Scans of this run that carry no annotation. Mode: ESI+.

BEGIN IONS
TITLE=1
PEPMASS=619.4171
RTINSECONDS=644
133.0935 30
142.9443 28
209.0723 24
321.2081 19
323.1420 22
352.2414 18
375.1355 18
508.2990 18
617.4973 17
619.4178 100
END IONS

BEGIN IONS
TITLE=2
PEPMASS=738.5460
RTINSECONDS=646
165.9286 8
184.0754 23
185.0764 17
192.0778 8
212.2399 9
343.2227 9
433.2431 11
458.2305 8
598.4868 8
738.5435 100
END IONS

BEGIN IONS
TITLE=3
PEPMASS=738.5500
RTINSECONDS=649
115.0819 1
173.0821 1
184.0760 7
185.0827 2
257.1112 1
344.2155 1
558.4955 1
657.8401 1
728.1640 1
738.5515 100
END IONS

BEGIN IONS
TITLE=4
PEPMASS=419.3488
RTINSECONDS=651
96.0972 13
141.0564 13
153.0568 100
154.0669 15
321.1450 14
358.3072 14
398.3693 13
417.2024 19
417.3692 18
419.3474 15
END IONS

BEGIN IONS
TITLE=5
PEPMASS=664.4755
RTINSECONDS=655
278.1385 39
311.2893 29
492.3320 51
493.3235 27
495.2566 26
552.3547 84
553.3510 41
661.4548 26
662.4744 28
664.4752 100
END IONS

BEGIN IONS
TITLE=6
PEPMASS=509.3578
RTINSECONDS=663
135.0021 11
191.1449 10
208.1790 9
237.1215 9
285.1106 9
285.1679 9
343.2274 9
397.2354 30
398.2370 22
509.3588 100
END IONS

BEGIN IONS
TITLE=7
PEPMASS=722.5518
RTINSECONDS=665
153.0806 7
184.0732 9
246.1476 7
249.0753 7
417.1179 7
465.3122 9
587.5337 6
588.4736 7
685.4356 17
722.5515 100
END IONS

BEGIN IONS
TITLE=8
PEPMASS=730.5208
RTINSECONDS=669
80.9553 15
184.0748 26
228.0869 16
267.1188 15
279.1186 16
297.1005 20
685.4373 27
687.4290 15
728.5165 27
730.5242 100
END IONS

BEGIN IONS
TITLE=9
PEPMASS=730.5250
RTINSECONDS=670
133.0822 10
213.1042 10
273.1335 10
279.0909 10
391.2251 10
618.3909 14
685.4261 15
686.4363 14
728.5063 19
730.5212 100
END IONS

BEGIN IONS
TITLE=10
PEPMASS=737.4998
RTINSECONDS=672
184.0799 35
185.0783 17
195.1116 11
239.0955 19
329.1564 15
602.5181 11
733.4855 14
734.5205 29
734.5843 11
735.5040 100
END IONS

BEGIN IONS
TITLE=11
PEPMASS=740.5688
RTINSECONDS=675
225.0710 18
249.1329 17
263.0874 17
351.2169 20
353.1207 17
703.4468 17
736.5182 31
737.5207 18
738.5146 17
740.5626 100
END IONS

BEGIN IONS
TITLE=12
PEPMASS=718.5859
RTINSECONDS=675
122.0442 14
184.0815 20
193.0611 13
272.2601 17
386.2649 13
520.5024 20
521.5073 17
538.5226 100
539.5214 15
556.5249 21
END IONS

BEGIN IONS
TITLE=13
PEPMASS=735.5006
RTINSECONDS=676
158.9664 16
160.9509 15
184.0755 57
239.0953 37
354.1659 14
491.0713 14
675.4875 20
732.5262 14
733.4927 33
735.5027 100
END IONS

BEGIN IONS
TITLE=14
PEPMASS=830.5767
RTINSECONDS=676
155.1089 10
197.0858 9
281.1849 10
297.1312 9
334.1613 19
346.1685 9
649.5242 14
748.5064 10
828.5587 21
830.5749 100
END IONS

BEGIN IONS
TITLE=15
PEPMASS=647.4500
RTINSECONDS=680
211.0645 17
213.0795 17
286.1429 17
304.1522 21
364.1871 15
587.4234 21
587.4919 14
615.4557 20
631.4893 19
647.4532 100
END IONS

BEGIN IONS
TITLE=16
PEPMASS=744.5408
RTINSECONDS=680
177.0873 21
216.9174 18
287.1727 23
559.4772 18
603.5294 22
604.5268 24
605.5468 28
693.2469 19
741.5670 28
744.5367 100
END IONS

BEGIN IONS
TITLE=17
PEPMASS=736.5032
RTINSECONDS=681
184.0735 68
193.0859 28
239.0921 100
257.0992 36
308.1497 24
433.2440 21
563.3535 38
733.4809 88
734.4795 20
736.5004 83
END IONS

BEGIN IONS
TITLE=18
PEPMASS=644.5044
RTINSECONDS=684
147.0856 16
167.0744 27
181.0491 12
183.0719 25
186.9314 12
213.0765 100
214.0931 22
235.0608 16
253.0746 29
535.3257 20
END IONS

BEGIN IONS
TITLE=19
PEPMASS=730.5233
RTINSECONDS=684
184.0754 45
294.1340 81
312.1413 19
391.2869 33
392.2844 18
477.3186 21
594.5090 34
595.5157 38
686.4380 23
730.5234 100
END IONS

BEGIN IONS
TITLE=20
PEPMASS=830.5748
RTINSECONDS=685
184.0750 4
253.1071 4
334.1624 5
335.1718 6
770.5529 8
771.5545 5
772.5582 4
773.5106 4
828.5607 8
830.5737 100
END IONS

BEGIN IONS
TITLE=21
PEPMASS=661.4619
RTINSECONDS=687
49.9655 16
166.0925 16
295.1868 25
299.2071 15
405.3746 15
477.3242 26
594.8160 16
658.4963 24
659.5668 23
661.4622 100
END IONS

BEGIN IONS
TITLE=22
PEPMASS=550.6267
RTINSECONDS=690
105.0719 15
142.9421 23
147.0421 16
226.2554 23
254.2852 45
282.3164 19
465.5219 17
482.5175 24
547.2639 17
550.6241 100
END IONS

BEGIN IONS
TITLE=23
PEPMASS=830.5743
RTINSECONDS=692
158.9671 15
166.0978 25
210.2293 15
317.9354 16
332.1414 15
356.9279 17
477.3058 19
826.6035 16
828.5629 28
830.5741 100
END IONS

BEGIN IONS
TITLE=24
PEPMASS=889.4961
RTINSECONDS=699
321.2256 10
385.2729 20
407.2543 29
487.2174 12
505.2276 100
506.2316 51
507.2272 11
685.6568 10
885.6425 10
889.5008 30
END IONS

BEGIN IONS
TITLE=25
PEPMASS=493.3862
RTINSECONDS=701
157.0181 7
163.1523 8
222.0851 6
269.1356 27
323.1961 6
381.2612 99
382.2688 14
479.1061 6
491.2941 14
493.3862 100
END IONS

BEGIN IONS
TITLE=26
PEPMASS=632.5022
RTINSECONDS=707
97.0253 8
151.0769 17
202.1201 16
226.8774 7
263.0931 8
550.3757 8
616.4730 20
617.4662 9
629.2999 8
632.5026 100
END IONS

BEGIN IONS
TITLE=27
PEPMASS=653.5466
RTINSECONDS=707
192.1416 20
208.1312 12
209.0787 13
236.1318 18
246.1106 10
262.1096 19
264.1234 100
265.1245 22
282.1346 32
282.2807 13
END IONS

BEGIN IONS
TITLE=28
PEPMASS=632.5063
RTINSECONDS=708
151.0787 8
191.1064 7
192.1426 7
202.1247 23
216.1397 8
217.1491 7
366.2057 8
616.4738 8
617.4762 6
632.5066 100
END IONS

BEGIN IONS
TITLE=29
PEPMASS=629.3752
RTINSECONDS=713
151.0753 31
313.1804 28
322.1560 29
323.1435 28
349.1778 42
366.2108 52
616.4724 97
617.4813 31
627.5317 50
629.3765 100
END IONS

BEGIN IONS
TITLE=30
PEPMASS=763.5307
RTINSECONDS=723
140.1464 14
167.0981 13
184.0738 100
185.0736 13
291.1133 13
353.2227 22
577.5145 14
760.5942 17
761.6184 16
763.5278 95
END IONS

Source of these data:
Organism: Mus musculus
Mass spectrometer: maXis
Sample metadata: extract: ethanol-water (9:1); method: extraction ethanol-water (9:1); C18 positive ESI; health: healthy; genotype: germ free; sex: female
Dataset: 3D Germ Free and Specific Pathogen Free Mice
